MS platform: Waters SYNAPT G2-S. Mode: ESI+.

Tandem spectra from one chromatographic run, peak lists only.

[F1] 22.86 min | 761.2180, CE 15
431.087 -- 274; 417.033 -- 511; 357.064 -- 356; 344.017 -- 284; 343.014 -- 917; 341.014 -- 366; 284.049 -- 479; 283.048 -- 999; 282.054 -- 613; 281.056 -- 441; 281.047 -- 695; 221.085 -- 751; 208.032 -- 393; 147.066 -- 790

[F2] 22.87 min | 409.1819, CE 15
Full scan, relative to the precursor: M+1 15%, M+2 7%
409.187 -- 999; 409.176 -- 666; 369.089 -- 197; 364.273 -- 221; 356.297 -- 435; 348.087 -- 213; 327.071 -- 205; 326.285 -- 230; 316.282 -- 197; 281.166 -- 221; 273.209 -- 189; 262.846 -- 213; 122.052 -- 189; 120.121 -- 287

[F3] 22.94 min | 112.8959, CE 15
112.095 -- 999

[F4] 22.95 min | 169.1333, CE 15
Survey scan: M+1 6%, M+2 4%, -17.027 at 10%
169.135 -- 999; 169.131 -- 412; 154.078 -- 674; 125.107 -- 346; 112.920 -- 339; 100.076 -- 510

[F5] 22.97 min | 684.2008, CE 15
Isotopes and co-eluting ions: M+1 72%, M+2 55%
430.087 -- 217; 429.089 -- 410; 356.069 -- 126; 355.069 -- 378; 343.015 -- 195; 342.017 -- 179; 341.017 -- 999; 324.990 -- 133; 281.051 -- 285; 267.998 -- 119; 266.999 -- 325; 221.084 -- 332; 207.033 -- 310; 147.065 -- 242

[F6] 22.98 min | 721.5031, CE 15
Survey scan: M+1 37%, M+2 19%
717.397 -- 482; 714.972 -- 413; 694.529 -- 319; 631.283 -- 362; 622.271 -- 319; 612.121 -- 310; 608.478 -- 500; 496.007 -- 465; 397.709 -- 396; 380.876 -- 310; 324.830 -- 301; 299.788 -- 999; 280.754 -- 534; 176.877 -- 512

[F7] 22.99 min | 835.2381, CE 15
408.389 -- 816; 357.070 -- 754; 356.069 -- 362; 355.068 -- 999; 343.012 -- 234; 283.048 -- 641; 282.052 -- 320; 281.050 -- 502; 268.997 -- 434; 223.081 -- 309; 221.087 -- 355; 207.031 -- 288; 149.063 -- 294; 148.069 -- 185

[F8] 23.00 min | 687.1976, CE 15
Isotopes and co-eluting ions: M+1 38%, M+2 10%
687.200 -- 338; 432.079 -- 208; 431.084 -- 580; 429.087 -- 321; 344.012 -- 280; 343.018 -- 999; 342.020 -- 335; 342.013 -- 433; 341.019 -- 377; 283.049 -- 326; 281.053 -- 228; 268.998 -- 250; 267.001 -- 303; 223.084 -- 247

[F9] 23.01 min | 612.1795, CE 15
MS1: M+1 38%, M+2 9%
612.178 -- 242; 402.980 -- 229; 357.065 -- 866; 356.070 -- 719; 355.070 -- 656; 281.050 -- 415; 268.995 -- 760; 267.999 -- 999; 267.001 -- 735; 266.995 -- 249; 265.025 -- 198; 255.232 -- 205; 221.084 -- 455; 147.065 -- 309

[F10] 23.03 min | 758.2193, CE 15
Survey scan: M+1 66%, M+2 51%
758.214 -- 114; 504.106 -- 91; 415.033 -- 162; 355.070 -- 211; 343.015 -- 113; 341.018 -- 558; 326.966 -- 170; 283.050 -- 176; 282.051 -- 239; 281.050 -- 999; 266.999 -- 136; 221.084 -- 309; 207.033 -- 160; 147.065 -- 190

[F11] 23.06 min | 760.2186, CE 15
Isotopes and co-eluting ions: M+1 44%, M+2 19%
760.217 -- 191; 416.041 -- 117; 357.069 -- 134; 355.071 -- 155; 342.018 -- 210; 341.017 -- 535; 283.050 -- 279; 282.052 -- 558; 281.050 -- 999; 222.084 -- 197; 221.086 -- 210; 207.032 -- 315; 149.045 -- 133; 147.067 -- 352

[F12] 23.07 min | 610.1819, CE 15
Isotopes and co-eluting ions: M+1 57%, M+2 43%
415.031 -- 61; 400.989 -- 63; 400.982 -- 112; 357.066 -- 203; 356.073 -- 166; 355.070 -- 999; 283.051 -- 75; 282.053 -- 65; 281.052 -- 330; 268.996 -- 113; 266.999 -- 496; 221.085 -- 327; 149.044 -- 99; 147.066 -- 156
